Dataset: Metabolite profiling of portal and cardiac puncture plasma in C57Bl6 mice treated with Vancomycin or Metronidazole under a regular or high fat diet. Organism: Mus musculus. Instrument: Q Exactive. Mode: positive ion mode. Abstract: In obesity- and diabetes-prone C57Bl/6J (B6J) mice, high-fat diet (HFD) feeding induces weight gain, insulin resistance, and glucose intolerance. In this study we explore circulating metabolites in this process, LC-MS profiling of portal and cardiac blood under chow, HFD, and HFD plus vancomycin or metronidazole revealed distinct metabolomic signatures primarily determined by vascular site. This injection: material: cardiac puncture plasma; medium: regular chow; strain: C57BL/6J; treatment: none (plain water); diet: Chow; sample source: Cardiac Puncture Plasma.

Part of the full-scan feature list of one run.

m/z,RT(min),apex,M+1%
742.569,6.68,8.7e5,47
798.591,6.68,8.6e5,49
87.174,6.69,2.2e6,-
87.172,6.69,1.4e6,-
87.285,6.69,1.1e6,-
196.646,6.69,6.0e5,-
117.065,6.69,2.6e5,-
196.897,6.69,2.2e5,-
429.315,6.70,2.2e6,25
787.498,6.70,2.1e5,-
87.733,6.70,1.7e5,-
87.508,6.70,2.6e6,-
84.282,6.70,1.6e6,-
84.393,6.70,6.4e5,-
87.619,6.70,5.1e5,-
770.561,6.71,8.9e5,55
771.600,6.72,3.2e5,-
772.613,6.72,7.5e5,47
209.091,6.72,2.4e5,-
159.982,6.72,1.7e5,-
84.059,6.73,2.1e5,-
184.072,6.74,1.4e6,-
424.339,6.74,2.9e5,-
189.639,6.76,9.6e5,-
425.284,6.76,1.9e5,-
759.453,6.76,1.9e5,-
84.507,6.76,1.9e6,-
84.619,6.76,9.9e5,-
84.616,6.76,2.6e5,-
400.339,6.77,1.7e6,30
84.617,6.77,4.5e5,-
189.889,6.77,3.2e5,-
746.562,6.77,1.7e6,42
774.628,6.77,2.6e5,52
159.983,6.77,1.8e5,-
380.253,6.78,2.9e5,-
81.393,6.78,2.6e5,-
413.799,6.78,2.4e5,-
769.551,6.78,2.0e5,114
763.593,6.79,2.4e6,27
718.568,6.79,9.1e5,-
87.398,6.79,4.3e5,-
771.061,6.79,2.4e5,-
748.576,6.79,5.7e5,36
232.081,6.79,5.4e5,-
716.553,6.79,5.2e5,35
781.045,6.79,4.3e5,71
398.324,6.79,4.0e5,15
791.627,6.79,2.9e5,-
234.097,6.80,5.7e5,-
754.529,6.80,4.1e5,-
774.556,6.80,3.7e5,63
382.269,6.80,2.1e5,-
81.617,6.80,9.1e5,-
206.091,6.80,7.0e5,14
564.355,6.80,5.4e5,35
81.728,6.80,3.7e5,-
719.571,6.80,3.5e5,-
81.727,6.80,2.0e5,-
690.537,6.80,1.9e5,47
158.091,6.80,1.8e6,-
720.547,6.80,7.8e5,48
84.507,6.80,7.3e5,-
81.615,6.80,6.0e5,-
228.073,6.80,4.9e5,-
309.178,6.80,2.9e5,-
704.516,6.80,2.0e5,49
167.089,6.81,2.1e6,-
720.583,6.81,1.7e6,47
648.375,6.81,9.2e5,35
88.075,6.81,4.1e5,-
254.063,6.81,3.0e5,-
276.099,6.81,2.5e5,-
239.147,6.81,2.3e5,-
768.543,6.81,2.0e5,73
226.057,6.81,1.7e5,-
275.115,6.81,2.2e5,-
776.607,6.81,2.0e5,-
706.532,6.82,1.9e6,43
301.282,6.82,7.6e5,21
371.324,6.82,4.0e5,27
193.096,6.82,1.1e6,10
128.130,6.82,9.3e5,-
369.121,6.82,1.9e5,-
191.080,6.83,1.3e6,-
347.140,6.83,5.0e5,25
176.070,6.83,4.5e5,-
393.306,6.83,3.0e5,26
272.206,6.83,2.9e5,20
722.590,6.83,1.8e5,-
213.062,6.83,7.6e5,11
728.514,6.83,1.8e5,38
144.981,6.84,1.3e6,6
102.127,6.85,1.9e6,-
149.059,6.85,8.0e5,10
221.091,6.85,4.3e5,14
167.083,6.85,3.7e5,-
130.049,6.85,2.4e5,-
210.049,6.85,2.2e6,9
127.124,6.85,9.2e5,-
